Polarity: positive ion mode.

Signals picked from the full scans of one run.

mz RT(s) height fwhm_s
581.155 277 5.0e1 3
482.238 278 1.3e1 6
370.245 278 3.3e1 3
611.164 279 3.5e1 2
607.162 279 2.4e1 7
559.163 279 5.1e1 3
779.185 279 1.8e1 4
137.060 280 5.1e1 4
342.138 280 4.9e1 3
615.146 280 1.3e1 5
165.054 281 3.2e1 3
289.990 281 2.8e1 3
677.193 281 1.6e1 5
332.160 282 4.1e1 2
111.987 282 2.6e1 2
360.157 282 4.4e1 3
114.970 282 1.3e1 10
759.209 283 4.3e1 4
316.049 283 2.2e1 5
341.135 283 1.6e1 4
169.978 283 1.6e1 4
154.988 283 1.5e1 7
558.171 284 2.7e1 3
754.266 284 2.6e1 3
533.204 284 1.9e1 3
287.054 284 1.3e1 4
831.238 285 5.0e1 3
709.246 285 1.3e1 4
399.141 286 2.7e1 3
625.182 286 3.5e1 5
479.113 286 3.2e1 3
596.168 287 3.6e1 10
578.159 287 2.6e1 16
112.016 288 1.9e1 13
677.196 288 1.2e1 4
115.967 288 1.7e1 5
111.983 289 1.2e1 4
207.068 289 2.8e1 3
165.052 290 1.2e1 2
854.132 291 5.6e1 2
856.149 291 3.7e1 3
1601.426 291 3.6e1 2
428.069 291 2.4e1 3
1626.359 291 3.0e1 4
624.269 291 2.2e1 12
745.950 291 2.2e1 4
209.155 291 1.8e1 3
1571.420 292 5.6e1 4
1511.399 292 4.2e1 2
1624.350 292 4.0e1 3
809.170 292 3.8e1 5
1593.400 292 3.4e1 3
799.164 292 2.9e1 4
1293.360 292 2.7e1 3
624.282 292 2.3e1 5
827.130 292 4.1e1 4
870.127 292 1.3e1 3
790.188 292 1.3e1 4
648.082 293 4.1e1 3
1563.409 293 4.0e1 4
812.673 293 2.5e1 4
405.080 293 1.9e1 3
770.205 293 5.9e1 5
413.065 293 4.6e1 3
414.061 293 3.1e1 4
785.187 293 2.8e1 4
824.626 293 1.9e1 4
348.078 294 2.6e1 3
563.042 294 1.9e1 4
525.151 294 1.6e1 4
625.181 295 3.9e1 4
641.178 295 2.1e1 4
464.127 295 1.6e1 4
111.982 295 1.7e1 7
578.148 296 3.7e1 7
851.257 296 3.1e1 3
141.961 296 4.1e1 47
678.198 297 3.1e1 3
225.072 297 2.7e1 3
712.235 297 2.4e1 4
579.165 297 4.0e1 6
581.144 297 3.6e1 3
514.138 297 1.4e1 3
434.083 297 1.3e1 3
110.020 297 1.2e1 6
579.176 298 4.6e1 4
495.126 298 3.6e1 4
330.167 298 1.7e1 3
273.165 298 1.4e1 5
154.996 298 1.2e1 8
624.280 299 2.4e1 5
177.053 299 1.8e1 2
672.194 300 2.8e1 5
594.272 300 3.2e1 12
803.217 300 2.4e1 3
115.966 300 2.0e1 16
649.247 301 2.3e1 3
112.014 301 1.5e1 8
207.099 301 1.4e1 3
661.175 302 5.9e1 4
